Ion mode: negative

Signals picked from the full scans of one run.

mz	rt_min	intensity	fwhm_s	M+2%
144.925	9.51	3.8e1	7	-
146.940	9.51	2.5e1	6	-
114.935	9.53	1.7e1	9	-
154.941	9.54	7.1e0	3	-
125.877	9.54	6.1e0	3	-
173.929	9.55	8.1e0	5	-
112.992	9.56	9.5e0	5	-
102.952	9.57	2.9e1	6	-
127.873	9.57	4.1e0	7	-
262.865	9.59	1.4e1	9	-
168.990	9.60	1.2e1	3	-
469.781	9.61	5.1e0	3	-
118.929	9.61	1.2e1	5	-
103.922	9.62	1.8e1	12	-
127.935	9.62	1.0e1	9	-
144.926	9.63	3.1e1	4	-
173.929	9.63	5.1e0	3	-
102.949	9.64	3.6e1	14	-
128.933	9.64	4.5e0	3	-
162.988	9.65	2.2e1	6	-
134.991	9.65	1.3e1	13	-
165.904	9.65	5.3e0	4	-
173.871	9.66	1.8e1	6	-
128.930	9.67	6.1e0	4	-
190.931	9.67	1.1e1	5	-
137.010	9.71	4.3e1	50	-
147.882	9.71	7.0e0	4	-
199.854	9.74	1.5e1	4	-
118.927	9.74	1.4e1	4	-
187.978	9.74	1.3e1	3	-
218.873	9.75	1.5e1	7	-
183.019	9.75	1.1e1	4	-
352.860	9.75	8.1e0	3	-
162.985	9.76	1.5e1	3	-
136.893	9.78	5.1e0	9	-
146.937	9.79	1.9e1	6	-
198.869	9.79	1.0e1	5	-
118.996	9.79	7.1e0	5	-
154.938	9.79	6.1e0	6	-
144.926	9.80	4.2e1	15	-
103.923	9.82	2.0e1	6	-
173.876	9.83	2.4e1	13	-
162.986	9.83	2.0e1	5	-
352.855	9.83	8.1e0	3	-
112.988	9.84	1.0e1	16	-
125.931	9.85	3.4e1	28	-
114.935	9.85	1.8e1	9	-
218.866	9.85	9.1e0	6	-
142.932	9.86	8.1e0	3	-
531.284	9.87	2.9e1	6	-
206.974	9.89	3.2e1	11	-
485.285	9.89	2.8e1	5	-
173.871	9.89	2.3e1	6	-
168.994	9.89	7.1e0	4	-
146.940	9.90	2.7e1	10	-
169.878	9.90	7.1e0	3	-
293.183	9.90	6.1e0	5	-
469.774	9.90	6.1e0	4	-
235.939	9.90	5.1e0	4	-
485.278	9.93	2.0e1	9	-
178.979	9.93	1.3e1	4	-
378.769	9.93	7.1e0	2	-
101.939	9.94	1.9e1	3	-
263.855	9.94	7.1e0	4	-
102.950	9.95	3.3e1	7	-
125.932	9.95	2.6e1	6	-
272.791	9.95	1.3e1	6	-
262.859	9.95	1.2e1	8	-
173.874	9.96	2.1e1	7	-
199.853	9.96	1.2e1	7	-
216.857	9.96	9.1e0	4	-
815.479	9.96	8.0e0	4	-
101.934	9.98	1.7e1	6	-
158.927	9.98	6.1e0	5	-
137.011	9.99	3.8e1	18	-
130.888	10.00	8.1e0	4	-
134.991	10.00	1.4e1	4	-
200.861	10.00	7.0e0	4	-
100.934	10.01	5.4e1	99	-
144.928	10.01	3.4e1	4	-
162.984	10.01	1.9e1	16	-
171.886	10.02	6.1e0	3	-
135.900	10.03	9.1e0	4	-
249.196	10.04	1.1e1	4	-
136.896	10.04	5.1e0	4	-
117.931	10.05	3.5e1	85	-
102.948	10.05	3.4e1	11	-
145.931	10.05	2.4e1	15	-
125.874	10.05	5.7e0	5	-
127.876	10.05	4.1e0	2	-
135.900	10.05	9.1e0	4	-
721.358	10.06	2.1e1	5	-
112.985	10.06	1.2e1	3	-
155.871	10.06	7.1e0	5	-
128.925	10.06	6.1e0	5	-
675.363	10.08	3.4e1	9	-
125.932	10.09	2.7e1	6	-
174.878	10.09	1.8e1	5	-
135.904	10.10	6.1e0	5	-
206.978	10.11	3.2e1	8	-
485.276	10.11	2.8e1	4	-
249.188	10.11	1.8e1	3	-
101.941	10.11	1.6e1	6	-
218.868	10.11	1.6e1	5	-
172.870	10.11	1.4e1	6	-
216.863	10.11	1.3e1	8	-
676.368	10.11	1.2e1	4	-
187.979	10.11	1.1e1	5	-
114.937	10.11	1.7e1	12	-
134.988	10.12	1.7e1	9	-
183.018	10.13	1.1e1	8	-
127.936	10.13	9.1e0	3	-
136.890	10.13	6.1e0	10	-
144.924	10.15	3.9e1	36	-
134.895	10.15	1.3e1	6	-
200.870	10.15	1.2e1	5	-
352.855	10.15	9.8e0	6	-
187.854	10.16	1.4e1	3	-
118.991	10.16	1.1e1	6	-
173.938	10.16	5.1e0	6	-
458.162	10.16	6.1e0	2	-
112.990	10.18	9.1e0	9	-
104.923	10.20	4.6e0	3	-
126.934	10.21	8.0e0	7	-
103.923	10.22	1.4e1	3	-
815.477	10.22	1.3e1	5	-
485.276	10.22	2.7e1	4	-
183.011	10.23	1.2e1	6	-
114.935	10.24	1.8e1	6	-
119.919	10.24	6.1e0	2	-
675.355	10.26	2.6e1	8	-
146.939	10.27	2.2e1	8	-
112.984	10.28	7.1e0	4	-
469.771	10.28	5.1e0	7	-
101.937	10.29	1.8e1	7	-
134.992	10.29	1.5e1	8	-
217.881	10.29	5.1e0	4	-
272.793	10.30	9.1e0	5	-
171.935	10.30	8.1e0	4	-
173.873	10.33	1.7e1	3	-
199.860	10.33	1.5e1	8	-
262.863	10.33	1.0e1	5	-
206.975	10.37	2.9e1	20	-
174.872	10.37	1.7e1	4	-
134.896	10.38	1.7e1	11	-
145.934	10.38	1.7e1	3	-
172.870	10.38	8.1e0	5	-
173.934	10.38	7.1e0	4	-
199.852	10.39	1.8e1	7	-
721.357	10.39	1.7e1	4	-
118.992	10.39	1.0e1	5	-
817.495	10.39	6.1e0	4	-
151.925	10.39	4.1e0	4	-
103.921	10.40	1.6e1	11	-
198.871	10.41	7.1e0	3	-
112.985	10.41	7.1e0	6	-
352.851	10.41	6.1e0	3	-
146.942	10.43	2.3e1	6	-
190.931	10.43	1.4e1	4	-
118.932	10.43	9.2e0	6	-
154.934	10.43	8.1e0	5	-
147.896	10.43	6.1e0	4	-
125.930	10.44	3.4e1	22	-
136.898	10.44	9.7e0	5	-
102.953	10.45	2.8e1	6	-
113.929	10.45	7.2e0	7	-
352.860	10.45	6.1e0	7	-
103.923	10.46	1.8e1	5	-
135.903	10.46	1.2e1	4	-
339.208	10.46	6.1e0	4	-
118.998	10.47	1.3e1	5	-
112.989	10.47	1.0e1	4	-
134.990	10.48	1.7e1	6	-
134.897	10.49	1.4e1	6	-
216.860	10.49	1.0e1	3	-
174.876	10.50	1.7e1	5	-
262.864	10.51	1.0e1	5	-
206.974	10.53	3.2e1	8	-
102.949	10.53	2.9e1	9	-
118.993	10.53	1.5e1	3	-
216.854	10.53	1.2e1	6	-
249.151	10.53	6.1e0	4	-
118.925	10.54	1.2e1	5	-
114.935	10.55	1.9e1	21	-
137.010	10.56	3.5e1	34	-
675.349	10.57	2.1e1	4	-
178.979	10.57	1.8e1	13	-
200.862	10.57	8.1e0	7	-
272.790	10.58	1.4e1	7	-
206.977	10.63	2.8e1	6	-
123.903	10.63	8.1e0	3	-
147.887	10.63	6.1e0	4	-
174.873	10.65	1.2e1	4	-
176.863	10.66	6.1e0	2	-
143.993	10.66	8.9e0	4	-
146.939	10.67	2.3e1	4	-
134.988	10.67	1.2e1	4	-
110.946	10.67	7.1e0	7	-
125.875	10.67	6.1e0	4	-
113.928	10.68	1.0e1	7	-
